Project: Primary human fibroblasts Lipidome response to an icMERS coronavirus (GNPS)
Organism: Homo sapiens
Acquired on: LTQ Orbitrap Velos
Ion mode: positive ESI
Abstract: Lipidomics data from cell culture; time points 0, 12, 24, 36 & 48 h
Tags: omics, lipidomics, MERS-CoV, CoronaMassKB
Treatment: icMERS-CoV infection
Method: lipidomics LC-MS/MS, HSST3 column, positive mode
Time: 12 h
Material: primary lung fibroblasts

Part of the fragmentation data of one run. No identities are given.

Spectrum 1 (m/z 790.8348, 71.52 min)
m/z: 605.626,737.867,755.891,772.940,773.899
INTENSITY: 15.4,11.8,100.0,14.4,30.8

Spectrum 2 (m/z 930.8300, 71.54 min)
m/z: 580.661,581.651,605.712,606.698,607.693,628.690,629.677,630.684,631.699,656.716,657.736,896.002,913.049,913.979
INTENSITY: 11.2,10.2,5.9,13.1,12.3,19.9,22.3,10.7,13.7,7.0,9.9,11.3,17.8,100.0

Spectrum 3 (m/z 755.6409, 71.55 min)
m/z: 608.785,609.799,610.785,697.764,736.867,737.857,738.890
INTENSITY: 12.2,60.4,100.0,4.0,5.3,37.9,4.5

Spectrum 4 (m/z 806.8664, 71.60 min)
m/z: 184.073,437.144,438.149,640.675,788.843
INTENSITY: 100.0,21.1,14.2,7.9,10.8

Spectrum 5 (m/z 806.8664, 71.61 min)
m/z: 184.169,437.316,438.268,640.932,730.946,731.976,747.761,749.080,754.037,771.110,772.033,774.847,788.982,790.035
INTENSITY: 12.7,9.2,7.5,6.8,10.3,4.8,5.2,6.7,6.5,6.2,27.9,6.2,100.0,66.9

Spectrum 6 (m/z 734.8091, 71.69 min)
m/z: 184.065,716.005,717.066,717.894
INTENSITY: 6.3,23.8,31.0,100.0

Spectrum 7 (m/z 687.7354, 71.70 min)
m/z: 418.494,431.244,432.183,449.520,491.565,519.576,561.650,589.718,603.820,617.761,631.816,660.899,669.838,670.777
INTENSITY: 10.8,9.6,9.7,9.2,9.8,13.1,9.1,11.3,11.4,10.9,12.1,33.5,100.0,10.8

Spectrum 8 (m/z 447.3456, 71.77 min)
m/z: 85.104,99.073,141.095,149.041,289.130,307.204,429.371,431.134
INTENSITY: 10.7,11.6,58.1,4.8,100.0,28.7,4.3,6.4

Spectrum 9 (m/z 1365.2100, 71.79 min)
m/z: 591.104,736.767,738.623,739.896,753.788,754.830,762.956,790.935,792.097,1305.463,1307.471,1329.642,1346.534,1347.552
INTENSITY: 14.0,24.9,57.1,16.8,17.2,20.9,14.2,14.4,18.4,45.0,15.1,19.7,25.0,100.0

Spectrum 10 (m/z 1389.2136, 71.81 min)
m/z: 736.894,754.819,763.077,763.808,765.148,779.784,781.896,1261.250,1330.333,1354.591,1358.431,1371.864,1372.553,1373.442
INTENSITY: 33.9,34.3,44.5,41.6,37.7,49.9,31.0,34.7,34.6,34.1,37.7,91.3,100.0,68.7

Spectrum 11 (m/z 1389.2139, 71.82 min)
m/z: 762.431,763.303,764.812,765.786,766.655,778.657,780.842,784.796,790.822,1300.581,1329.368,1353.245,1371.279,1372.197
INTENSITY: 30.9,26.1,27.7,22.0,40.6,40.0,18.5,25.2,31.0,23.0,32.1,22.5,100.0,26.0

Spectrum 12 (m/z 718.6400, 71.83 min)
m/z: 351.309,369.403,370.399,371.417,577.653,683.927,699.858,700.857,701.794
INTENSITY: 7.8,45.5,100.0,54.2,19.3,4.8,12.2,24.4,38.4

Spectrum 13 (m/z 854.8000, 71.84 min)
m/z: 551.674,552.664,553.641,579.724,580.699,581.664,837.061
INTENSITY: 18.2,63.1,67.1,24.9,88.6,100.0,5.9

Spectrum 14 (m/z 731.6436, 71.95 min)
m/z: 392.453,393.457,434.495,476.579,576.776,647.849,672.830,673.771,674.916,695.769,703.960,712.865,713.803,714.930
INTENSITY: 9.0,9.7,9.8,11.9,7.3,9.5,11.7,14.9,7.5,12.5,12.7,45.0,100.0,13.3

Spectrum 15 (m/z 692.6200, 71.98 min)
m/z: 370.406,371.380,674.786,675.775
INTENSITY: 19.4,13.2,19.4,100.0

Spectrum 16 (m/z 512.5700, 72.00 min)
m/z: 356.388,357.391,358.394
INTENSITY: 18.3,87.5,100.0

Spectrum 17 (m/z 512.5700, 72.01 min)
m/z: 358.439,359.044
INTENSITY: 100.0,8.5

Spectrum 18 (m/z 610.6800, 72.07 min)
m/z: 591.949,592.906
INTENSITY: 100.0,7.2

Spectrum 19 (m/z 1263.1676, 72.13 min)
m/z: 637.602,638.657,639.733,652.690,653.653,680.834,681.857,977.992,1190.609,1204.274,1228.517,1232.752,1246.402,1247.373
INTENSITY: 10.8,18.8,25.3,44.2,24.5,27.5,12.0,10.9,10.7,27.1,12.5,12.5,100.0,12.5

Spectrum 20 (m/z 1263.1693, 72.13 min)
m/z: 607.142,610.683,624.726,636.751,638.583,652.704,653.622,680.716,1203.180,1219.563,1227.544,1231.476,1232.874,1245.393
INTENSITY: 11.4,13.6,30.3,24.4,56.0,92.3,11.3,54.0,14.5,16.0,17.6,15.3,18.3,100.0

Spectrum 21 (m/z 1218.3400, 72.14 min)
m/z: 608.668,609.671,610.675
INTENSITY: 50.1,100.0,50.6

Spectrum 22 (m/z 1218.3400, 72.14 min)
m/z: 608.864,609.822,610.766
INTENSITY: 51.1,100.0,51.6

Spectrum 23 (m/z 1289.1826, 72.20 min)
m/z: 638.715,652.771,653.739,654.719,666.732,680.724,681.805,682.577,683.950,725.692,905.005,907.796,1229.334,1271.456
INTENSITY: 21.3,73.0,30.2,26.2,14.8,61.2,26.0,36.2,19.3,19.4,18.3,22.2,37.0,100.0

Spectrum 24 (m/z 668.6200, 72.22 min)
m/z: 283.289,311.372,369.400,370.381,371.373,578.805,592.634,610.627,650.640,651.659
INTENSITY: 6.0,4.7,27.7,100.0,54.1,4.2,6.0,5.1,37.6,21.5

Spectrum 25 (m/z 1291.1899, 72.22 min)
m/z: 156.817,185.118,292.347,321.388,451.142,680.571,694.596,708.603,747.576,916.377,932.423,1232.849,1262.756,1274.911
INTENSITY: 4.7,5.4,4.6,5.3,5.1,100.0,5.7,20.6,4.6,4.5,5.7,4.9,7.8,5.1

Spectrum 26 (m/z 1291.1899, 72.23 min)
m/z: 664.795,666.630,680.766,681.650,682.745,694.810,708.784,931.092,1231.258,1232.821,1245.495,1247.235,1273.367,1282.482
INTENSITY: 5.3,4.6,100.0,14.3,7.1,6.1,21.3,6.3,7.5,6.9,5.2,5.0,19.4,10.0

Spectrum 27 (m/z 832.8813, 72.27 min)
m/z: 355.113,759.012,779.963,797.126,797.998,814.957,815.978
INTENSITY: 5.9,8.0,7.2,5.1,100.0,29.9,28.1

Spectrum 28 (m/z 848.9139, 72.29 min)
m/z: 521.641,549.521,551.688,563.708,575.686,577.594,603.773,682.859,788.863,796.144,812.991,814.007,830.959,831.931
INTENSITY: 5.8,57.6,22.5,4.9,60.0,55.4,17.5,5.9,6.3,7.9,6.6,38.5,70.2,100.0

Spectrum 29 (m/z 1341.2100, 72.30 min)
m/z: 706.724,708.828,714.677,734.780,736.738,737.809,738.916,752.892,764.683,765.748,766.689,1281.415,1323.429,1324.549
INTENSITY: 37.1,24.2,24.0,45.9,46.7,60.3,32.1,25.2,75.0,24.0,32.8,19.4,100.0,26.5

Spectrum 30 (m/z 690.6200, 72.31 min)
m/z: 364.444,369.410,549.633,632.742,645.889,646.970,654.873,660.053,660.993,661.979,662.975,671.976,672.838,673.776
INTENSITY: 16.1,44.7,11.6,13.2,16.0,25.6,9.4,10.4,10.9,12.8,9.4,34.8,100.0,54.0

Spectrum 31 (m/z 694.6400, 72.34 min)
m/z: 96.135,106.891,162.045,282.315,302.167,324.891,327.228,338.383,341.989,356.388,357.391,456.862,604.375,630.688
INTENSITY: 18.7,19.0,18.6,32.7,16.7,18.6,20.2,23.6,16.5,100.0,60.8,18.0,19.5,22.8

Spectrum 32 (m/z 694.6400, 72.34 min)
m/z: 327.279,369.394,370.374,371.398,630.939,676.175,676.919,677.783
INTENSITY: 7.3,46.2,100.0,67.7,4.5,7.5,13.8,40.3

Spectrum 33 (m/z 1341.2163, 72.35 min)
m/z: 106.895,260.761,325.762,461.031,637.688,638.644,644.675,708.606,722.619,734.616,735.635,736.633,1269.932,1298.624
INTENSITY: 7.7,6.1,6.3,6.1,12.6,10.0,7.3,25.4,7.0,14.0,8.5,100.0,6.8,8.9

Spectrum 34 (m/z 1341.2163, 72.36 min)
m/z: 680.851,706.837,708.822,722.766,734.871,736.671,738.857,792.120,1325.390,1326.207
INTENSITY: 5.3,6.5,44.1,7.4,21.3,100.0,11.7,4.2,22.6,5.5

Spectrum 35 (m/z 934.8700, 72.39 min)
m/z: 577.685,578.669,579.651,605.713,606.696,607.670,633.717,634.720,635.711,660.767,661.738,688.773,689.746,917.995
INTENSITY: 20.0,52.3,47.0,68.9,100.0,98.6,37.1,60.1,64.1,48.2,64.6,25.5,43.0,65.8

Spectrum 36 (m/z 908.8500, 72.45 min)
m/z: 552.643,578.671,579.675,580.687,581.691,605.756,606.733,607.708,608.702,609.694,633.756,634.742,635.758,892.001
INTENSITY: 4.7,12.7,20.0,9.7,8.7,25.6,79.2,100.0,34.6,35.6,5.2,20.8,30.8,13.8

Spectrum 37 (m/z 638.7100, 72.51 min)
m/z: 620.006,638.703
INTENSITY: 47.9,100.0

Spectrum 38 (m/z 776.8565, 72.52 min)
m/z: 758.211,759.128,759.933
INTENSITY: 5.3,20.6,100.0

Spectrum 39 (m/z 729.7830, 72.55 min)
m/z: 379.452,393.440,463.548,477.552,519.622,533.702,547.628,645.814,659.881,673.886,702.916,711.124,711.884,712.720
INTENSITY: 11.4,10.5,10.7,11.8,10.2,9.4,10.9,9.7,9.5,13.0,41.7,11.9,100.0,12.8

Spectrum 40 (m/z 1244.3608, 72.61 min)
m/z: 296.330,324.361,352.393,590.657,608.668,618.688,636.699
INTENSITY: 9.6,8.4,15.9,7.4,96.9,7.2,100.0

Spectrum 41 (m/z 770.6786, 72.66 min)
m/z: 369.380,629.738,636.920,637.850,638.813,639.821,751.965,752.903,753.880
INTENSITY: 63.6,15.0,5.2,26.5,100.0,84.1,13.1,36.8,24.9

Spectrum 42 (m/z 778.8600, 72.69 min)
m/z: 392.447,743.765,760.131,761.021,761.916
INTENSITY: 5.7,8.4,4.2,31.0,100.0

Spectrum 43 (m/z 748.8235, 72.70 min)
m/z: 125.000,184.073,240.269,244.263,254.284,268.299,272.294,282.315,296.330,300.325,328.354,356.387,730.816,748.834
INTENSITY: 5.2,100.0,6.4,17.8,5.9,16.3,47.8,10.1,20.6,60.0,5.6,26.0,12.9,63.8

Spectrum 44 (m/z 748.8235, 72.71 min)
m/z: 184.067,272.316,300.332,364.393,381.325,385.394,426.493,607.706,688.808,690.372,713.835,730.818,731.904
INTENSITY: 9.4,9.1,19.5,10.5,99.5,4.4,8.4,6.0,4.7,4.6,5.3,69.4,100.0

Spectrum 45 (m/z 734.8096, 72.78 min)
m/z: 97.101,111.116,124.999,184.073,356.387
INTENSITY: 6.5,4.4,5.4,100.0,11.6

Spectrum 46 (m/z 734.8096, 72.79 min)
m/z: 184.035,356.383,716.065,717.053,717.874
INTENSITY: 7.0,7.4,4.1,25.9,100.0

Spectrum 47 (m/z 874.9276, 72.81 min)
m/z: 575.637,577.683,590.716,601.657,801.035,821.979,839.953,857.030,858.049
INTENSITY: 9.9,7.6,4.2,9.5,4.6,9.6,100.0,27.0,33.1

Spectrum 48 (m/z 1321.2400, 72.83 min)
m/z: 641.100,694.701,708.814,709.830,736.912,737.846,1093.241,1139.471,1247.497,1261.380,1263.461,1267.417,1291.685,1303.434
INTENSITY: 8.7,100.0,22.2,15.3,22.4,12.5,10.4,9.7,10.4,20.4,16.5,14.1,10.9,47.7

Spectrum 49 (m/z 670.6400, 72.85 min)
m/z: 369.435,371.394,414.439,482.472,483.479,552.760,553.778,554.723,555.737,610.650,612.682,651.939,652.767,653.820
INTENSITY: 31.6,21.7,9.4,5.2,7.1,9.7,100.0,5.3,7.5,12.0,6.1,5.8,35.4,31.1

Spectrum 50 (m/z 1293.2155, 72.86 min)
m/z: 664.788,666.629,680.708,682.269,708.749,709.666,711.180,929.850,1041.997,1081.954,1205.499,1233.473,1257.288,1275.513
INTENSITY: 10.5,11.9,23.7,21.6,14.5,22.4,25.2,10.7,30.4,12.4,14.5,11.1,12.0,100.0

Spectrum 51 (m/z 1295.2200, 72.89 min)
m/z: 666.723,694.780,708.698,736.767,1040.200,1041.146,1042.833,1083.937,1229.149,1234.277,1235.436,1277.511,1278.499,1295.218
INTENSITY: 4.1,3.7,14.3,8.3,4.5,6.1,10.0,4.0,4.4,4.6,4.5,42.9,9.6,100.0

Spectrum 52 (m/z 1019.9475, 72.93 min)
m/z: 369.368,649.762,651.694,663.746,689.718,697.798,703.738,723.772,731.748,737.813,743.750,757.812,811.896,1002.199
INTENSITY: 100.0,19.2,57.5,10.7,28.6,19.5,17.6,15.1,22.6,46.7,14.1,12.8,11.5,28.3

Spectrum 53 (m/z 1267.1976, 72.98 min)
m/z: 639.756,640.613,645.482,707.081,1012.174,1044.205,1078.394,1163.958,1180.433,1208.417,1232.723,1250.419,1251.507,1256.094
INTENSITY: 17.5,13.5,14.2,17.0,13.5,13.4,14.1,12.6,25.1,22.9,13.7,100.0,13.6,14.6

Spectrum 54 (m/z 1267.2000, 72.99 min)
m/z: 638.778,639.893,640.714,659.162,666.742,680.660,706.768,1079.423,1207.322,1231.511,1232.671,1235.381,1249.481,1250.475
INTENSITY: 32.3,39.6,13.3,8.7,15.0,18.3,7.9,7.8,12.8,7.3,14.5,9.0,100.0,14.7

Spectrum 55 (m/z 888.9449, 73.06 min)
m/z: 548.723,564.833,566.774,576.805,594.811,604.790,622.817,776.173,845.155,853.109,854.073,870.156,871.123,872.037
INTENSITY: 10.0,10.3,18.1,8.6,12.7,33.8,19.0,9.8,13.8,10.2,53.7,12.0,90.5,100.0

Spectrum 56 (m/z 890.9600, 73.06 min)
m/z: 95.086,97.101,109.101,111.116,123.117,184.072,295.298,296.329,323.330,324.334,562.632,606.641,872.971,890.968
INTENSITY: 11.2,6.4,10.9,7.3,9.9,14.4,6.3,8.3,6.9,12.5,10.2,6.9,11.2,100.0

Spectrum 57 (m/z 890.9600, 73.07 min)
m/z: 567.694,591.741,603.633,605.900,623.758,816.013,837.996,856.015,873.040,874.056
INTENSITY: 4.0,11.7,4.2,7.5,5.4,4.1,9.6,40.0,55.9,100.0

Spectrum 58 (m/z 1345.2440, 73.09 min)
m/z: 708.723,709.839,734.792,735.853,736.777,737.828,741.833,1286.518,1287.571,1302.587,1309.885,1314.503,1328.459,1329.452
INTENSITY: 17.8,12.4,33.4,18.7,39.6,42.3,17.8,23.2,10.0,9.7,15.7,11.2,100.0,12.5

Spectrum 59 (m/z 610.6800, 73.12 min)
m/z: 591.955,592.984
INTENSITY: 100.0,7.4

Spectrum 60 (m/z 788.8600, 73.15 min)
m/z: 184.015,519.686,520.731,603.662,690.772,728.870,730.762,752.980,753.954,758.025,759.019,770.076,770.982,771.948
INTENSITY: 56.3,7.9,7.0,8.1,5.8,5.5,7.4,7.7,14.8,8.1,5.9,10.7,83.3,100.0

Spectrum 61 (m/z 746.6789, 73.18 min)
m/z: 106.893,111.117,124.999,139.837,184.073,185.075,236.878,307.712,327.394,347.199,536.148,562.489,606.540,714.095
INTENSITY: 5.3,5.2,4.5,5.5,100.0,14.3,4.3,4.3,4.6,4.4,4.3,5.6,6.2,4.7

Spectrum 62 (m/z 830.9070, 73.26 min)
m/z: 184.069,550.813,574.775,689.765,733.052,770.779,772.996,775.030,788.997,794.943,796.007,799.023,812.980,814.010
INTENSITY: 7.5,4.9,8.0,10.8,32.6,8.1,11.4,10.5,7.6,11.8,33.3,10.2,100.0,94.0

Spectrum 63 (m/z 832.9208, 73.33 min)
m/z: 355.116,356.334,520.711,576.793,590.888,798.042,815.049,816.014
INTENSITY: 11.3,4.7,6.7,12.4,6.5,14.2,78.2,100.0

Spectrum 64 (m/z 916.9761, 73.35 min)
m/z: 864.054,881.146,882.102,899.133,900.109
INTENSITY: 11.0,4.9,100.0,28.2,27.2

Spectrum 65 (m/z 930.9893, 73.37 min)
m/z: 575.637,603.612,606.769,629.700,631.699,632.847,646.880,659.689,871.083,878.044,895.183,896.109,913.019,914.051
INTENSITY: 5.1,15.2,4.6,9.3,25.4,4.8,5.5,11.3,7.7,6.7,12.0,42.1,100.0,99.8

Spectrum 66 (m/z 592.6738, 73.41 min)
m/z: 592.260,592.940
INTENSITY: 15.8,100.0

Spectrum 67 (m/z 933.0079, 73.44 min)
m/z: 577.624,603.813,605.697,631.695,633.814,659.714,661.776,687.727,880.166,897.136,898.114,914.512,915.202,916.127
INTENSITY: 19.4,9.2,43.0,9.0,30.7,24.0,7.6,15.2,15.0,5.5,56.9,10.2,46.2,100.0

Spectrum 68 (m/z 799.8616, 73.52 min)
m/z: 474.661,477.665,547.645,561.718,589.825,617.773,631.872,645.860,659.924,673.898,715.949,729.999,781.972,782.946
INTENSITY: 10.5,9.1,13.5,9.7,9.0,8.9,8.8,10.1,9.4,9.9,11.2,9.8,100.0,9.7

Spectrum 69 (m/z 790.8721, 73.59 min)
m/z: 534.753,535.706,592.776,605.690,772.987,773.964,774.633
INTENSITY: 5.7,4.9,30.6,14.5,48.5,100.0,7.3

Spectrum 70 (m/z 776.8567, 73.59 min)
m/z: 184.073,216.231,254.283,268.299,272.294,282.315,296.331,300.325,356.387,758.848,776.858
INTENSITY: 4.8,1.5,1.3,3.8,15.0,3.3,7.6,31.7,3.1,4.3,100.0

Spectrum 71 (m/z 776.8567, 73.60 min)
m/z: 272.267,300.325,356.433,758.262,759.022,759.952
INTENSITY: 6.0,18.1,4.1,4.1,24.0,100.0

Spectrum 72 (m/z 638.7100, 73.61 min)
m/z: 619.963,620.972,638.715
INTENSITY: 26.0,3.1,100.0

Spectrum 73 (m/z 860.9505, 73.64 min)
m/z: 650.875,842.323,843.192,844.085
INTENSITY: 5.7,10.4,55.6,100.0

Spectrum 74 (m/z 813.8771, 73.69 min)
m/z: 184.138,505.675,545.709,561.761,603.764,631.804,645.916,673.846,687.910,701.933,715.852,729.922,757.933,795.956
INTENSITY: 10.6,10.1,9.4,11.6,9.3,12.1,11.0,11.0,11.0,10.2,10.5,13.9,12.1,100.0

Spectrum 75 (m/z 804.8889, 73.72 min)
m/z: 184.073,272.294,282.315,296.330,300.325,338.377,356.386,786.882,804.900
INTENSITY: 97.6,4.1,8.9,5.3,60.9,9.9,6.4,5.4,100.0

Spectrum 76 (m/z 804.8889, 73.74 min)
m/z: 184.078,300.348,338.391,437.400,521.724,548.678,604.890,730.849,744.805,769.090,770.109,770.884,786.904,788.019
INTENSITY: 19.4,55.1,16.8,7.9,7.1,7.1,10.6,7.1,14.7,9.8,12.5,8.6,100.0,86.6

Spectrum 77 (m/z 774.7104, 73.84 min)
m/z: 109.101,123.117,184.073,436.478,492.550,508.544,536.582
INTENSITY: 4.1,4.1,100.0,5.4,12.3,10.1,4.3

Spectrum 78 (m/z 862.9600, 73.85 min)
m/z: 119.990,124.112,171.112,184.072,203.138,225.893,356.385,381.803,433.689,600.353,647.562,740.808,843.955,844.934
INTENSITY: 41.2,32.6,78.1,54.0,43.8,32.9,41.3,35.4,38.6,32.9,35.5,41.7,69.1,100.0

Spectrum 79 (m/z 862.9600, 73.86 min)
m/z: 844.266,845.309,846.082
INTENSITY: 16.5,41.4,100.0

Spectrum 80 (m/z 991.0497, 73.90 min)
m/z: 577.617,579.643,605.633,607.739,661.792,663.769,689.750,691.799,705.870,717.809,973.326,974.120
INTENSITY: 42.1,39.2,49.8,5.4,5.4,6.1,100.0,77.1,4.1,64.3,16.2,15.8

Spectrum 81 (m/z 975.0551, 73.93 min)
m/z: 649.558,675.834,687.919,922.276,939.385,940.197,943.232,956.462,957.218,958.173
INTENSITY: 4.4,4.7,4.1,17.8,7.6,71.6,5.3,13.8,33.4,100.0

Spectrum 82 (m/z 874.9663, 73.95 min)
m/z: 575.672,577.720,590.851,601.712,814.918,840.117,856.255,857.186,858.066
INTENSITY: 11.6,8.0,5.6,6.7,5.2,11.7,11.2,46.5,100.0

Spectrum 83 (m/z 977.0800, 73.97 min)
m/z: 941.150,942.174,959.173,960.121
INTENSITY: 10.1,11.4,100.0,9.5

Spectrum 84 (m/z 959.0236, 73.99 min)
m/z: 906.141,923.124,924.133,941.114,942.137
INTENSITY: 12.6,5.3,100.0,17.5,34.0

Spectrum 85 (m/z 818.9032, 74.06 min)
m/z: 356.425,562.750,801.002,802.008
INTENSITY: 4.2,4.7,38.9,100.0

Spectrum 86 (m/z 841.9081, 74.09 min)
m/z: 517.751,519.697,589.681,631.827,659.843,673.818,687.874,701.946,729.979,757.983,772.005,815.085,823.973,824.989
INTENSITY: 10.2,11.7,12.4,9.6,7.6,9.4,9.4,9.0,8.7,9.6,11.0,11.1,100.0,11.8

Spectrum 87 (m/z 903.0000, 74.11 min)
m/z: 601.764,603.762,605.792,650.830,845.142,868.133,870.899,884.112,885.127,886.088
INTENSITY: 4.3,30.3,4.5,12.1,5.1,4.2,4.8,10.8,46.1,100.0

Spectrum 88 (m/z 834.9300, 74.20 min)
m/z: 97.100,111.117,133.085,184.073,268.301,338.377,356.387
INTENSITY: 4.1,4.1,4.4,100.0,7.8,5.6,5.2

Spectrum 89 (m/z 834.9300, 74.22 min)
m/z: 355.221,356.293,357.156,535.789,563.554,635.477,680.816,744.954,773.691,774.828,803.114,816.935,817.934,826.296
INTENSITY: 16.1,22.8,19.5,8.1,11.8,17.7,30.8,8.7,8.0,21.8,11.3,51.1,100.0,10.4

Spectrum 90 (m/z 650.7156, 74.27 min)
m/z: 328.390,329.026,370.446,632.782
INTENSITY: 100.0,4.7,6.4,4.6

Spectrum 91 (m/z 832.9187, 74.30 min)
m/z: 355.096,356.316,772.822,814.418,815.112,816.000
INTENSITY: 10.0,7.5,5.2,11.4,40.9,100.0
